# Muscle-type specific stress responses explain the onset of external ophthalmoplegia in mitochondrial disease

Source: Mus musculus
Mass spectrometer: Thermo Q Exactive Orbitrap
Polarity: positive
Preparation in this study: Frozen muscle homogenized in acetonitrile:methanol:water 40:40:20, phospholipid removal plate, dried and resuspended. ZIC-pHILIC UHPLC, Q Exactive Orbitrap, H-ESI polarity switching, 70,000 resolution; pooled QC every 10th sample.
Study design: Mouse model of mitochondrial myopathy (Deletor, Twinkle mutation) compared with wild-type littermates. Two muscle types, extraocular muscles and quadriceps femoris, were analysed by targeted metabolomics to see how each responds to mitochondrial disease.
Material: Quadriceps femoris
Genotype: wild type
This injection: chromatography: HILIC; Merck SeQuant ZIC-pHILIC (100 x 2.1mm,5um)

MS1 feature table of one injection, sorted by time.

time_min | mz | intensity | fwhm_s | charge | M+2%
9.66 | 318.784 | 4.5e5 | 12 | - | -
9.66 | 371.845 | 4.3e5 | 8 | - | -
9.66 | 72.081 | 4.1e5 | 20 | - | -
9.66 | 207.918 | 3.3e5 | 10 | - | -
9.66 | 120.061 | 3.1e5 | 5 | - | -
9.66 | 189.087 | 3.1e5 | 8 | - | -
9.66 | 678.654 | 2.3e5 | 7 | - | -
9.66 | 740.654 | 1.6e5 | 6 | - | -
9.68 | 476.744 | 2.3e6 | 13 | - | -
9.68 | 338.832 | 2.2e6 | 14 | - | -
9.68 | 378.786 | 1.8e6 | 13 | - | -
9.68 | 370.754 | 1.4e6 | 12 | - | -
9.68 | 121.570 | 1.1e6 | 3 | - | -
9.68 | 478.742 | 9.8e5 | 16 | - | -
9.68 | 349.118 | 8.8e5 | 20 | - | -
9.68 | 340.830 | 6.7e5 | 13 | - | -
9.68 | 576.701 | 6.0e5 | 10 | - | -
9.68 | 440.786 | 6.0e5 | 12 | - | -
9.68 | 194.118 | 4.9e5 | 20 | - | -
9.68 | 640.699 | 4.9e5 | 12 | - | -
9.68 | 261.048 | 4.2e5 | 8 | - | -
9.68 | 578.699 | 4.0e5 | 7 | - | -
9.68 | 435.844 | 3.9e5 | 8 | - | -
9.68 | 514.700 | 3.7e5 | 10 | - | -
9.68 | 676.656 | 3.4e5 | 9 | - | -
9.68 | 251.944 | 3.3e5 | 9 | - | -
9.68 | 161.092 | 3.0e5 | 10 | - | -
9.68 | 614.655 | 1.8e5 | 5 | - | -
9.68 | 309.227 | 1.8e5 | 14 | - | -
9.68 | 364.117 | 1.7e5 | 8 | - | -
9.68 | 454.697 | 1.7e5 | 5 | - | -
9.68 | 198.923 | 1.5e5 | 6 | - | -
9.70 | 414.744 | 1.6e6 | 13 | - | -
9.70 | 160.902 | 7.5e5 | 16 | - | -
9.70 | 372.752 | 7.5e5 | 9 | - | -
9.70 | 416.742 | 6.7e5 | 10 | - | -
9.70 | 171.149 | 5.8e5 | 28 | - | -
9.70 | 232.041 | 3.3e5 | 14 | - | -
9.70 | 452.699 | 2.7e5 | 10 | - | -
9.70 | 299.135 | 2.3e5 | 8 | - | -
9.70 | 180.878 | 2.0e5 | 8 | - | -
9.70 | 288.007 | 1.7e5 | 5 | - | -
9.72 | 224.128 | 2.0e6 | 21 | - | -
9.72 | 203.223 | 7.1e5 | 21 | - | -
9.72 | 98.926 | 2.7e5 | 13 | - | -
9.72 | 243.981 | 1.8e5 | 6 | - | -
9.72 | 275.124 | 1.8e5 | 9 | - | -
9.72 | 212.852 | 1.8e5 | 7 | - | -
9.72 | 298.814 | 1.6e5 | 8 | - | -
9.74 | 171.113 | 2.3e6 | 23 | - | -
9.74 | 252.048 | 5.7e5 | 16 | - | -
9.74 | 238.876 | 5.2e5 | 15 | - | -
9.74 | 257.065 | 3.4e5 | 7 | - | -
9.74 | 448.229 | 2.2e5 | 12 | - | -
9.74 | 350.121 | 1.7e5 | 7 | - | -
9.76 | 177.069 | 1.2e6 | 13 | - | -
9.76 | 247.140 | 1.0e6 | 8 | - | -
9.76 | 148.043 | 6.6e5 | 14 | - | -
9.76 | 251.185 | 3.7e5 | 17 | - | -
9.76 | 601.758 | 3.0e5 | 5 | - | -
9.76 | 144.982 | 2.2e5 | 10 | - | -
9.78 | 259.898 | 2.2e6 | 6 | - | -
9.78 | 401.846 | 1.3e6 | 5 | - | -
9.78 | 341.844 | 1.3e6 | 5 | - | -
9.78 | 439.803 | 1.1e6 | 6 | - | -
9.78 | 59.061 | 1.0e6 | 12 | - | -
9.78 | 301.890 | 9.6e5 | 6 | - | -
9.78 | 395.812 | 7.9e5 | 6 | - | -
9.78 | 230.922 | 7.1e5 | 6 | - | -
9.78 | 501.803 | 6.5e5 | 6 | - | -
9.78 | 358.948 | 5.8e5 | 5 | - | -
9.78 | 285.878 | 4.8e5 | 6 | - | -
9.78 | 397.810 | 4.2e5 | 5 | - | -
9.78 | 219.027 | 4.2e5 | 8 | - | -
9.78 | 403.844 | 3.6e5 | 5 | - | -
9.78 | 334.022 | 3.0e5 | 6 | - | -
9.78 | 503.800 | 2.6e5 | 6 | - | -
9.78 | 119.090 | 2.3e5 | 14 | - | -
9.78 | 144.066 | 2.2e5 | 10 | - | -
9.78 | 268.141 | 2.1e5 | 6 | - | -
9.78 | 701.714 | 2.0e5 | 5 | - | -
9.78 | 306.264 | 1.8e5 | 10 | - | -
9.78 | 89.071 | 1.4e5 | 7 | - | -
9.80 | 283.880 | 1.8e6 | 6 | - | -
9.80 | 459.037 | 1.7e6 | 6 | - | -
9.80 | 408.894 | 1.7e6 | 6 | - | -
9.80 | 420.871 | 1.7e6 | 5 | - | -
9.80 | 464.861 | 1.6e6 | 5 | - | -
9.80 | 529.872 | 9.2e5 | 5 | - | -
9.80 | 284.107 | 8.1e5 | 9 | - | -
9.80 | 466.858 | 6.9e5 | 5 | - | -
9.80 | 553.169 | 5.6e5 | 6 | - | -
9.80 | 258.133 | 5.3e5 | 8 | - | -
9.80 | 222.112 | 4.6e5 | 20 | - | -
9.80 | 422.868 | 4.2e5 | 5 | - | -
9.80 | 283.110 | 2.6e5 | 8 | - | -
9.80 | 292.212 | 2.6e5 | 16 | - | -
9.80 | 159.077 | 1.5e5 | 7 | - | -
9.82 | 108.011 | 2.0e6 | 3 | - | -
9.82 | 527.875 | 1.9e6 | 5 | - | -
